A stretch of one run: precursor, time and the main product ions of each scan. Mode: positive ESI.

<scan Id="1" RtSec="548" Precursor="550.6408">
<MZ>90.9786 133.0613 140.0682 157.1261 158.9602 178.0159 184.8855 208.9114 216.9032 226.9475 243.9353 265.9206 298.3100 298.3452 299.3598 313.0112 350.8028 351.2573 354.8496 357.9544 383.2036 384.7368 384.9711 400.4533 411.1205 424.9865 428.1678 428.8724 446.2828 493.4019 537.4008 547.3873 547.5026 548.2895 548.5740 548.6202</MZ>
<height>27 16 16 13 16 16 30 13 20 21 18 13 21 100 16 13 22 14 13 13 18 26 16 14 21 21 16 13 13 16 16 13 40 13 20 18</height>
</scan>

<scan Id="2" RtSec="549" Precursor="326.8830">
<MZ>90.9770 98.9805 108.9898 123.0787 158.9646 165.1597 167.0728 171.0386 180.9244 184.8849 195.0089 202.0952 208.9088 228.8969 230.8687 233.8742 266.1589 281.9018 282.0013 283.0686 285.1171 293.0402</MZ>
<height>100 8 6 5 45 5 11 7 8 7 8 7 5 11 6 5 7 4 5 5 4 9</height>
</scan>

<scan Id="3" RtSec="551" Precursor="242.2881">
<MZ>85.1022 106.9516 107.9621 176.0760 184.8940 226.1106 228.1150</MZ>
<height>100 27 59 32 32 36 36</height>
</scan>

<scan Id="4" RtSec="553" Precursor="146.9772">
<MZ>118.9644 121.9639 123.9642 124.9679 130.0812 131.9688 133.9575 140.0603 146.9804</MZ>
<height>3 3 100 4 4 4 5 3 33</height>
</scan>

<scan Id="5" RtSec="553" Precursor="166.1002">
<MZ>84.0387 93.0668 96.0439 102.9554 115.9626 124.0872 125.0658 125.0822 125.1007 126.0943 148.0811 150.0673 166.0969</MZ>
<height>5 5 5 4 3 95 7 8 8 4 4 4 100</height>
</scan>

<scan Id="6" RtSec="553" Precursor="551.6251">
<MZ>81.0706 97.9362 158.9650 184.8878 190.9037 208.9135 216.9265 226.9506 232.8911 255.1182 268.2565 276.0261 280.1610 282.3260 296.3230 298.3472 299.3325 300.3538 340.9680 364.4474 368.6593 384.7325 392.7158 401.9261 412.7591 413.2621 418.9724 425.4019 437.2498 451.3159 470.9458 473.9525 504.9538 527.0061 548.6125 551.6312</MZ>
<height>4 2 2 3 4 3 7 3 3 3 2 3 4 3 6 19 4 4 2 4 3 3 3 3 3 3 2 3 3 4 3 2 3 3 3 100</height>
</scan>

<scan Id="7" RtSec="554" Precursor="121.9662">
<MZ>83.0603 107.0717 121.9665</MZ>
<height>15 9 100</height>
</scan>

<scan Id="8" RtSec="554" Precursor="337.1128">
<MZ>165.1078 169.0302 171.1768 174.0087 200.0779 200.8655 200.9447 220.8984 236.0261 270.9793 295.1678 306.3194 335.1881</MZ>
<height>21 100 28 18 19 17 17 13 18 13 18 18 20</height>
</scan>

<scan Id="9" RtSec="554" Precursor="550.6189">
<MZ>80.9445 134.9682 141.0920 158.9828 159.1135 170.0324 172.0790 184.8865 216.9264 216.9705 234.0374 250.8789 272.1043 282.8032 285.8152 296.1541 296.3329 297.3344 298.3462 299.3453 316.9967 317.6610 329.1563 348.8950 365.0040 369.0704 370.8192 381.1315 384.8896 398.9552 400.7283 446.6956 448.6502 468.8509 523.4261 547.3916</MZ>
<height>13 19 17 13 15 21 14 24 19 17 14 12 13 12 18 13 15 16 100 23 17 13 19 19 18 16 12 20 15 17 13 14 12 12 15 23</height>
</scan>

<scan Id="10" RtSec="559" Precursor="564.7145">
<MZ>90.9783 158.9625 181.1965 181.9847 184.8898 226.9541 227.9550 281.2951 282.2765 284.8163 294.9308 299.3087 300.3026 309.3037 310.3102 326.8728 327.3299 337.1096 352.8097 358.9763 362.8977 362.9274 393.2895 394.8905 396.9721 472.8822 496.2974 517.9138 523.0269 545.5035 561.3268 561.5195 562.3317 562.3925 564.7111</MZ>
<height>11 32 8 9 18 100 10 13 22 33 11 10 8 19 47 9 8 8 25 8 8 9 9 10 12 9 9 10 10 9 45 11 21 10 84</height>
</scan>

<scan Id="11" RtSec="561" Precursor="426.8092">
<MZ>81.0302 90.9768 108.9834 121.0256 131.0681 148.9263 171.0714 173.9913 180.9569 183.0719 184.8952 188.9158 190.0198 190.9059 191.0173 191.8962 208.9124 210.0773 219.0554 221.0802 222.9794 226.9488 237.1176 258.8907 258.9973 284.8244 310.3483 312.8372 337.0630 351.2153 357.8820 381.3712 408.3829 409.0338 409.3835 424.3857</MZ>
<height>13 100 6 8 10 6 6 12 8 8 12 17 8 6 8 7 6 8 6 9 8 24 7 8 8 9 9 10 6 9 6 7 15 7 6 6</height>
</scan>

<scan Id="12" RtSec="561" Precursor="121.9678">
<MZ>79.0546 121.9661</MZ>
<height>8 100</height>
</scan>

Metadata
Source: Homo sapiens
Acquired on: impact
Sample: clinical group: healthy; method: C18 reverse phase, ESI positive, Maxis Impact HD; time: day 24; extract: ethanol-water (9:1); material: feces
Study: Malawi Legume Study
